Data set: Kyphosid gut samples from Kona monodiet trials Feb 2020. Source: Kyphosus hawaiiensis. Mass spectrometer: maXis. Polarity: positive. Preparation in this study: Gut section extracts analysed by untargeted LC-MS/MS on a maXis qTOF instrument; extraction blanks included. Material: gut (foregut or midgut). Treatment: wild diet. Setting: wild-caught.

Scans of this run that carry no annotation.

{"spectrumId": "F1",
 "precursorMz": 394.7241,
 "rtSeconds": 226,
 "x": [120.0736, 86.0872, 129.0950, 175.1144, 169.0557, 152.0289, 186.0836, 136.0691, 141.0959, 129.0593, 169.0925, 84.0709, 158.0875, 155.1124, 166.0800, 201.1192, 84.0348, 141.0604, 197.1235, 305.1587, 191.1139, 110.0637],
 "height": [100, 65, 64, 60, 55, 48, 46, 41, 40, 39, 35, 35, 34, 32, 31, 28, 28, 28, 26, 26, 24, 24]}

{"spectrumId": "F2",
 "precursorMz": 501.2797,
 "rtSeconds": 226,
 "x": [173.1235, 300.1172, 86.0870, 129.0954, 413.2031, 385.2073, 201.1187, 282.1067, 120.0733, 401.2227, 258.1430, 147.1077, 243.1355, 130.0791, 316.1487, 276.1536, 215.1354, 301.1198, 128.0996, 157.0917, 185.0870, 389.2375],
 "height": [100, 71, 58, 30, 22, 21, 17, 16, 15, 15, 15, 14, 14, 14, 13, 12, 12, 12, 11, 11, 11, 10]}

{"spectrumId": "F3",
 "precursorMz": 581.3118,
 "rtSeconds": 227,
 "x": [215.1357, 563.2856, 197.1248, 326.1695, 173.0879, 86.0868, 243.1313, 379.1988, 268.1272, 308.1597, 145.0911, 564.2869, 286.1391, 129.0954, 278.1519, 216.1385, 397.2063, 147.1068, 286.1742, 225.1196, 102.0470, 170.1134],
 "height": [100, 42, 28, 22, 21, 20, 18, 18, 18, 17, 16, 14, 14, 14, 11, 11, 11, 11, 11, 10, 10, 9]}

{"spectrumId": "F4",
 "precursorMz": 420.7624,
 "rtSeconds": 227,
 "x": [86.0871, 284.1224, 129.0956, 155.0766, 120.0736, 199.1766, 136.0698, 147.1072, 130.0790, 110.0630, 84.0712, 218.1469, 397.2060, 188.0669, 173.1228, 102.0466, 127.0794, 256.1256, 166.0825, 187.0681, 300.1536, 285.1265],
 "height": [100, 70, 64, 54, 52, 38, 30, 28, 25, 25, 23, 21, 21, 20, 19, 17, 17, 17, 15, 15, 15, 13]}

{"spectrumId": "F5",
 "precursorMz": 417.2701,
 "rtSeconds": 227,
 "x": [86.0869, 173.1232, 197.1249, 129.0959, 145.0921, 187.1402, 173.0873, 215.1362, 132.0950, 120.0732, 155.0760, 116.0635, 203.1357, 110.0631, 136.0682, 188.0659, 143.1117, 201.1207, 142.1160, 127.0802, 159.0873, 284.1226],
 "height": [100, 48, 42, 40, 37, 36, 35, 32, 29, 28, 26, 24, 24, 23, 21, 19, 19, 18, 17, 16, 15, 15]}

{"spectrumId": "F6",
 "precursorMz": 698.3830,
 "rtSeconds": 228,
 "x": [200.1358, 228.1314, 356.1918, 227.0997, 101.0625, 575.8129, 86.0874, 183.1086, 155.1125, 576.3136, 245.1589, 201.1386, 338.1343, 284.1579, 342.1676, 243.0950, 175.1143, 340.1855, 141.0964, 169.0917, 197.1242, 339.1686],
 "height": [100, 33, 28, 16, 16, 15, 13, 12, 12, 11, 11, 10, 10, 10, 10, 9, 9, 9, 8, 8, 7, 7]}

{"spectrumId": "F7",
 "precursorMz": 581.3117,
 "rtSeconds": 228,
 "x": [215.1359, 563.2852, 86.0867, 197.1232, 129.0953, 326.1694, 173.1242, 173.0887, 379.1985, 201.1200, 145.0911, 120.0727, 243.1317, 268.1252, 308.1593, 286.1375, 143.1113, 187.1396, 397.2069, 185.1612, 183.1461, 185.0860],
 "height": [100, 48, 41, 30, 28, 21, 21, 21, 20, 20, 19, 19, 16, 16, 16, 14, 14, 13, 13, 13, 13, 12]}

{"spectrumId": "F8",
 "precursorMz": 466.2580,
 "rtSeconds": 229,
 "x": [120.0737, 86.0868, 129.0961, 169.1295, 136.0697, 155.1128, 203.1172, 197.1242, 217.1327, 157.1278, 200.1360, 104.0451, 185.1240, 175.1143, 466.2627, 102.0458, 84.0709, 130.0805, 205.0967, 215.1364, 84.0348, 173.1246],
 "height": [100, 100, 79, 51, 50, 48, 41, 40, 37, 35, 32, 30, 27, 26, 26, 26, 25, 25, 24, 24, 24, 24]}

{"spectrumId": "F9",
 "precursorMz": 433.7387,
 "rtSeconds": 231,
 "x": [129.0955, 136.0694, 86.0873, 120.0736, 173.1233, 110.0632, 269.1577, 183.1440, 187.1406, 84.0713, 225.0956, 229.1523, 115.0433, 201.1200, 174.0815, 166.0814, 215.1360, 183.1097, 143.1123, 159.0830, 356.1931, 137.0740],
 "height": [100, 94, 77, 56, 55, 53, 33, 32, 28, 28, 27, 27, 26, 26, 26, 23, 21, 20, 20, 17, 17, 16]}

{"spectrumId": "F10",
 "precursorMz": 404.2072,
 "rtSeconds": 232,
 "x": [129.0956, 86.0868, 188.0665, 217.1344, 172.1109, 84.0715, 159.0856, 104.0448, 120.0737, 230.1468, 173.1246, 333.1902, 215.1362, 110.0635, 136.0693, 169.1300, 146.0541, 143.1122, 243.1318, 212.1346, 130.0991, 147.1077],
 "height": [100, 40, 36, 31, 31, 23, 21, 20, 20, 18, 18, 12, 10, 10, 10, 9, 9, 8, 8, 7, 7, 7]}

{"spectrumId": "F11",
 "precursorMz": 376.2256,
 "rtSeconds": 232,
 "x": [86.0871, 188.0669, 199.1764, 120.0727, 129.0959, 197.1245, 110.0627, 215.1363, 146.0550, 84.0347, 159.0864, 205.0948, 150.0535, 84.0708, 175.1142, 136.0709, 132.0961, 263.1393, 87.0898, 158.0890, 200.1789, 143.1134],
 "height": [100, 33, 30, 25, 19, 19, 14, 12, 11, 10, 9, 9, 8, 8, 7, 7, 7, 7, 7, 7, 6, 6]}

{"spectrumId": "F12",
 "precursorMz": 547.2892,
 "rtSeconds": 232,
 "x": [297.1550, 199.1769, 86.0868, 216.0946, 215.1365, 269.1579, 198.0837, 315.1653, 227.1720, 287.1687, 175.1141, 159.1078, 169.0913, 129.0956, 141.0961, 201.1195, 136.0693, 226.1170, 173.1235, 173.0870, 171.1087, 120.0733],
 "height": [100, 95, 94, 93, 82, 81, 81, 63, 57, 55, 44, 44, 42, 41, 39, 38, 37, 35, 34, 31, 30, 29]}

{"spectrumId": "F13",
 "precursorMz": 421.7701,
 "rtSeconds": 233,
 "x": [143.1121, 183.1448, 86.0870, 147.1072, 129.0953, 130.0797, 211.1413, 187.1405, 120.0740, 185.0880, 260.1947, 84.0714, 298.1736, 395.2280, 312.1903, 197.1248, 203.0991, 361.2435, 336.7165, 413.2381, 175.1055, 294.1790],
 "height": [100, 89, 81, 45, 39, 37, 33, 27, 27, 24, 22, 21, 18, 17, 16, 15, 14, 14, 12, 11, 11, 10]}

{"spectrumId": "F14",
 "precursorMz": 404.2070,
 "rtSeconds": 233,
 "x": [129.0954, 86.0867, 172.1111, 217.1336, 188.0665, 143.1118, 84.0711, 120.0735, 159.0857, 104.0448, 230.1475, 173.1232, 171.1079, 333.1891, 215.1351, 141.0602, 187.1405, 130.0982, 110.0634, 132.0952, 201.1203, 212.1366],
 "height": [100, 52, 32, 26, 24, 22, 21, 20, 20, 19, 16, 14, 14, 12, 10, 9, 8, 8, 7, 7, 7, 7]}

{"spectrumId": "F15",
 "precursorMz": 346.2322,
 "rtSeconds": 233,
 "x": [187.1396, 86.0868, 142.1161, 120.0725, 101.0629, 143.1127, 136.0685, 129.0951, 84.0711, 110.0625, 233.1458, 132.0951, 130.0793, 188.1421, 169.1295, 215.1359, 286.1093, 173.1249, 155.0759, 84.0359, 126.1201, 245.1842],
 "height": [100, 49, 20, 17, 13, 10, 9, 9, 8, 7, 5, 5, 5, 4, 4, 4, 4, 3, 3, 3, 3, 3]}

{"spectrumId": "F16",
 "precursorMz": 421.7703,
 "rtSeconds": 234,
 "x": [120.0733, 86.0869, 183.1447, 143.1117, 129.0956, 185.0874, 147.1073, 211.1406, 130.0797, 298.1743, 204.1310, 187.1404, 173.1237, 84.0713, 167.0775, 260.1945, 197.1247, 157.0922, 110.0633, 280.1647, 303.2030, 312.1903],
 "height": [100, 92, 87, 69, 63, 52, 47, 36, 32, 31, 26, 25, 25, 24, 22, 20, 19, 17, 17, 17, 15, 13]}

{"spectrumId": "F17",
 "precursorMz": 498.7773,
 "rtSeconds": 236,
 "x": [212.0993, 130.0431, 147.0706, 86.0872, 120.0739, 129.0958, 200.1370, 200.1008, 173.1244, 136.0692, 110.0636, 325.1853, 187.1391, 167.0777, 169.1289, 214.1146, 84.0349, 143.1106, 297.1559, 229.1505, 280.1641, 185.1598],
 "height": [100, 87, 87, 83, 64, 60, 41, 40, 40, 35, 33, 30, 30, 30, 29, 29, 29, 28, 26, 26, 25, 25]}

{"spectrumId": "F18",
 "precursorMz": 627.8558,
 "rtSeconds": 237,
 "x": [215.1359, 243.1314, 86.0871, 392.7361, 175.1138, 197.1250, 473.2834, 201.1183, 136.0698, 199.1046, 216.1381, 244.1338, 229.1158, 185.0898, 393.2386, 415.2166, 129.0953, 229.1513, 314.1387, 171.1074, 102.0461, 227.1010],
 "height": [100, 98, 43, 21, 20, 19, 17, 17, 17, 15, 15, 14, 13, 13, 12, 12, 12, 11, 11, 11, 11, 11]}

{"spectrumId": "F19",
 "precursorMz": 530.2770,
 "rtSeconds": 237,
 "x": [173.1241, 129.0954, 86.0870, 201.1199, 120.0736, 143.1133, 136.0689, 186.1193, 171.1088, 185.1614, 101.0627, 229.1521, 187.1036, 188.0664, 215.1360, 213.1573, 102.0471, 157.0919, 199.1766, 227.1727, 155.0770, 370.2100],
 "height": [100, 37, 34, 31, 22, 16, 15, 14, 14, 13, 13, 12, 11, 11, 11, 10, 10, 10, 10, 9, 9, 9]}

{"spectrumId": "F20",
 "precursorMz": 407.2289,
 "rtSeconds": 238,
 "x": [86.0870, 120.0735, 166.0819, 131.1114, 276.1323, 231.1097, 277.1171, 129.0956, 208.0928, 84.0349, 215.1359, 110.0637, 230.1265, 242.1465, 225.1198, 136.0696, 101.0629, 197.1246, 186.0860, 177.0973, 87.0900, 173.1243],
 "height": [100, 75, 48, 47, 44, 29, 29, 20, 19, 16, 14, 12, 11, 11, 11, 10, 9, 7, 7, 7, 7, 7]}

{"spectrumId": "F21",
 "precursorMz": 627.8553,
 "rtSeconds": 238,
 "x": [215.1361, 243.1316, 86.0867, 169.0921, 415.2191, 201.1197, 129.0955, 229.1515, 392.7381, 136.0692, 171.1081, 173.1238, 473.2837, 120.0729, 245.0749, 185.1598, 175.1143, 229.1160, 263.1383, 297.1541, 358.1599, 199.1041],
 "height": [100, 94, 75, 31, 31, 30, 26, 25, 24, 24, 24, 24, 23, 23, 23, 22, 22, 21, 21, 19, 19, 18]}

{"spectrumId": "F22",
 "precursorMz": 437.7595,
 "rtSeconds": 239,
 "x": [120.0736, 86.0866, 129.0948, 173.1230, 136.0693, 175.1130, 110.0633, 201.1206, 159.0869, 157.0917, 215.1092, 215.1346, 202.0597, 188.0669, 143.1128, 84.0712, 185.0888, 183.1458, 219.1461, 197.1241, 187.1396, 158.0869],
 "height": [100, 46, 28, 20, 15, 15, 14, 14, 13, 13, 12, 12, 12, 11, 11, 10, 10, 9, 9, 9, 9, 9]}

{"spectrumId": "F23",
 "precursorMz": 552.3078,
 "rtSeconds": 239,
 "x": [331.1676, 493.2038, 143.1120, 110.0634, 169.1288, 245.1834, 465.2096, 331.6694, 86.0870, 202.0608, 197.1244, 171.1082, 345.1653, 227.0998, 467.2554, 424.1466, 356.1437, 267.1076, 494.2070, 401.7087, 221.1008, 120.0737],
 "height": [100, 85, 78, 49, 49, 45, 40, 40, 40, 38, 37, 35, 33, 30, 30, 26, 25, 24, 24, 23, 22, 21]}

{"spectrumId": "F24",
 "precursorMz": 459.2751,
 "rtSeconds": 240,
 "x": [120.0736, 143.1121, 86.0870, 129.0959, 136.0695, 185.0878, 173.1240, 201.1209, 185.1605, 229.1518, 204.1303, 171.1077, 298.1749, 167.0772, 303.2017, 157.0912, 280.1629, 186.1188, 84.0710, 147.1072, 187.1039, 229.1140],
 "height": [100, 54, 50, 38, 37, 37, 34, 27, 24, 23, 22, 21, 20, 19, 18, 17, 14, 14, 13, 12, 12, 12]}

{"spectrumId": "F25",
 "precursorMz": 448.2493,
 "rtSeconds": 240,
 "x": [120.0736, 136.0695, 86.0871, 143.1123, 169.1288, 129.0955, 197.1256, 249.1581, 147.1072, 281.1116, 166.0806, 423.2238, 130.0803, 258.1433, 276.1520, 173.1241, 157.1288, 159.1064, 137.0732, 121.0768, 223.1049, 177.0962],
 "height": [100, 61, 41, 23, 23, 22, 17, 14, 10, 10, 9, 9, 8, 7, 7, 7, 6, 6, 6, 6, 5, 5]}

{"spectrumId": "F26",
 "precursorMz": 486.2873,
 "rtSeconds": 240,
 "x": [120.0737, 86.0867, 129.0961, 185.0879, 157.0919, 201.1197, 219.1471, 173.1245, 136.0696, 143.1117, 298.1735, 428.2645, 215.1368, 167.0781, 110.0630, 229.1513, 116.0628, 296.1682, 329.1937, 363.2192, 280.1630, 197.1015],
 "height": [100, 34, 33, 29, 27, 23, 21, 20, 18, 17, 15, 15, 15, 14, 12, 11, 11, 11, 10, 10, 10, 9]}

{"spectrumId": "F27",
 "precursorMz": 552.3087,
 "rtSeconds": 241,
 "x": [331.1682, 493.2040, 143.1120, 169.1290, 110.0636, 331.6697, 171.1082, 465.2090, 245.1832, 356.1444, 197.1245, 227.0999, 86.0870, 345.1650, 424.1458, 267.1073, 467.2558, 494.2067, 401.7084, 202.0606, 396.1512, 221.1003],
 "height": [100, 88, 69, 59, 50, 38, 38, 38, 36, 36, 33, 32, 32, 28, 27, 27, 26, 22, 22, 21, 21, 21]}

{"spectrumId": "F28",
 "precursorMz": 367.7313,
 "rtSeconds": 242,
 "x": [235.1166, 110.0634, 86.0868, 120.0734, 157.1279, 207.1138, 166.0563, 209.0995, 173.1234, 306.1548, 162.0944, 181.1046, 236.1202, 156.0713, 144.0752, 130.0586, 304.1748, 159.0864, 138.0608, 208.1149, 136.0781, 185.1243],
 "height": [100, 51, 41, 40, 36, 33, 31, 22, 21, 18, 17, 14, 14, 9, 8, 7, 6, 6, 6, 5, 5, 5]}

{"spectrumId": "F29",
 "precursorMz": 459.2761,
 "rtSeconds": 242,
 "x": [86.0870, 120.0735, 143.1116, 129.0961, 200.1355, 229.1517, 201.1202, 185.1608, 136.0697, 157.0913, 185.0885, 171.1084, 183.1100, 214.1153, 167.0764, 204.1320, 229.1152, 116.0629, 173.1226, 228.1313, 171.1457, 84.0720],
 "height": [100, 86, 63, 58, 53, 41, 39, 34, 33, 28, 28, 25, 24, 22, 20, 19, 18, 18, 18, 16, 15, 14]}

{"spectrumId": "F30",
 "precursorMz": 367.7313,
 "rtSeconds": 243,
 "x": [235.1159, 173.1239, 86.0869, 110.0637, 120.0733, 157.1286, 166.0557, 207.1174, 209.0998, 236.1193, 162.0952, 181.1037, 306.1549, 128.0998, 159.0856, 138.0602, 130.0581, 174.1273, 156.0709, 166.0811, 87.0465, 136.0786],
 "height": [100, 81, 65, 56, 41, 32, 26, 24, 22, 16, 16, 15, 15, 11, 9, 8, 8, 8, 7, 7, 6, 6]}
